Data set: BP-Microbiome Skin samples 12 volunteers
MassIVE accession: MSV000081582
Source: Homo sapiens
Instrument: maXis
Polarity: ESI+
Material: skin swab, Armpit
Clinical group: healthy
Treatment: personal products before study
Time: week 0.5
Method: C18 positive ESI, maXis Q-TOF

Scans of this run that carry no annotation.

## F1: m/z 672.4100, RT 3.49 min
strong (>30%): 663.895 655.377 133.085 287.148 426.742 664.474 644.856 664.391 481.022 579.309 126.044 283.170 207.119 666.407 666.868 181.080 641.886 334.208

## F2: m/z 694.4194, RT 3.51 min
strong (>30%): 694.416 685.905 89.059 133.090 501.282 219.127 579.180 685.948 87.040 620.738 277.102 178.118 452.883 177.113 155.070 265.161 117.059 353.022

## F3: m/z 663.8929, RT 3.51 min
strong (>30%): 133.086 655.882 655.407 175.101 663.902 492.292 89.061 415.029 464.918 391.223 283.176 178.113 537.098 661.254 177.106 79.066 559.327 412.991

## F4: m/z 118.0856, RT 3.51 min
strong (>30%): 118.087
weak (<5%): 75.720

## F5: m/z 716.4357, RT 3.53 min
strong (>30%): 707.923 708.414 716.430 385.000 419.248 519.307 631.128 699.450 119.053 303.127 89.062 133.085 328.195 173.079 437.224 700.360 288.923 371.163

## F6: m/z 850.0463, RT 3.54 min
strong (>30%): 807.996 228.913 850.035 155.987 469.938 183.779 378.893 786.011
medium (5-30%): 847.292 659.043 548.840 675.973 779.670 809.062 655.959 320.921 319.943 327.036

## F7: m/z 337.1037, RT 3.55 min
strong (>30%): 150.078 238.912 335.193 221.097 181.054 151.095 335.255 293.683 238.955 317.079 320.142 325.033 333.710

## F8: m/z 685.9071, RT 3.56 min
strong (>30%): 677.391 89.057 133.088 579.319 207.099 679.381 259.158 129.073 531.171 667.377 371.197 678.397 203.065 677.892 109.025 685.912 378.850
medium (5-30%): 184.073

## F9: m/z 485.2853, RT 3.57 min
strong (>30%): 133.086 89.057 472.280 466.945 252.134 472.951 225.112 232.130
medium (5-30%): 293.135 437.241 279.137 479.249 371.227 188.097 467.274 393.207 397.135 470.244

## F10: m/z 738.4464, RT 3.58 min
strong (>30%): 133.084 730.433 738.444 729.707 89.061 122.063 175.096 177.117 256.063 259.110 323.147 729.930 233.073 382.209 243.125 732.406 309.102 623.227

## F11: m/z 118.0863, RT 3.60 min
strong (>30%): 118.086
medium (5-30%): 118.202

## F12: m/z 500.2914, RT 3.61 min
strong (>30%): 133.085 89.060 481.272 452.148 481.954 177.118 87.046 438.237 415.261 95.051 467.270 459.265 344.210 129.055 222.136 495.292 199.091 250.152

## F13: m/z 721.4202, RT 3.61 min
strong (>30%): 181.054 199.063 177.119 646.872 227.133 718.261 287.152
medium (5-30%): 461.196 482.126 498.172 421.245 638.225 574.864 662.078 267.110 505.220 525.195 585.205

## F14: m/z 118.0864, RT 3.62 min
strong (>30%): 118.087
medium (5-30%): 111.950

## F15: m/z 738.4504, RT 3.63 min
strong (>30%): 133.087 729.938 181.047 580.200 109.064 401.020 637.717 639.229 414.896 177.111 144.092 660.227 264.149 545.139 567.121 441.249 623.158 637.266

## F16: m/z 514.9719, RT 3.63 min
strong (>30%): 133.087 272.160 511.302 97.063 104.952 432.279 436.215 260.122 353.194 510.947 371.707 256.808 144.077 496.292 508.945 131.068 506.244 394.889

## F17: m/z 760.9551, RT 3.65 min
strong (>30%): 147.076 751.929 343.112 443.143 393.121 721.407 287.148 754.417 743.097 370.925 286.075 753.440 309.168 195.114 283.090 426.857 210.968 137.057

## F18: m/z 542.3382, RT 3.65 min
strong (>30%): 451.488 133.087 481.253 530.988 244.037 373.230 531.318 532.633 386.472 157.084 113.061 395.485 538.287 181.083 243.128 371.695 95.049 171.120

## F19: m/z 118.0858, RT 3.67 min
strong (>30%): 118.088
weak (<5%): 93.618

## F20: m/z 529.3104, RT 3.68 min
strong (>30%): 89.057 524.298 511.315 316.185 514.967 523.629 331.184 97.067 91.047 302.186 498.984 164.933 437.228 307.155 379.446 177.138 368.258 133.088

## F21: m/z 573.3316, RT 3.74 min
strong (>30%): 133.085 393.209 566.359 347.082 440.151 154.909 404.183 221.136 552.521 89.059 196.117 393.243 531.625 509.963 154.098 206.093 137.061 311.073

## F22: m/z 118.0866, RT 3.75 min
strong (>30%): 118.086
medium (5-30%): 108.022

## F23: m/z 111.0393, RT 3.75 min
strong (>30%): 88.024 87.003 99.012
medium (5-30%): 79.016

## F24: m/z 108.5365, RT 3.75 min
strong (>30%): 98.510
medium (5-30%): 99.513 97.516 98.015 99.529 90.946

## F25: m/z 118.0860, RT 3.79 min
strong (>30%): 118.087
medium (5-30%): 82.018

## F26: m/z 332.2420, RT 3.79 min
strong (>30%): 149.060 332.243 145.055 95.087 129.054
medium (5-30%): 255.164 150.073 85.029 153.125 151.066 87.048 83.051 172.990 107.051 286.102 297.148 165.092 313.124

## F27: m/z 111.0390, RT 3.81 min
strong (>30%): 80.019 99.013 91.028 79.014 96.005

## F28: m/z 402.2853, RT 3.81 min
strong (>30%): 400.274 402.280 365.258 360.679
medium (5-30%): 129.019 390.127 99.083 93.069 233.067 263.097 157.049 95.082 149.088 243.119 370.190 312.944 358.933 348.012

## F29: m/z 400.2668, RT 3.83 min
strong (>30%): 400.269
medium (5-30%): 123.086 85.030 173.060 108.055 354.252 193.158 151.151 288.133 271.157 160.136 189.058 146.053 175.148 197.149 149.132 299.156 183.103

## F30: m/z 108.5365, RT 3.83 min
strong (>30%): 98.513 89.502
medium (5-30%): 90.950
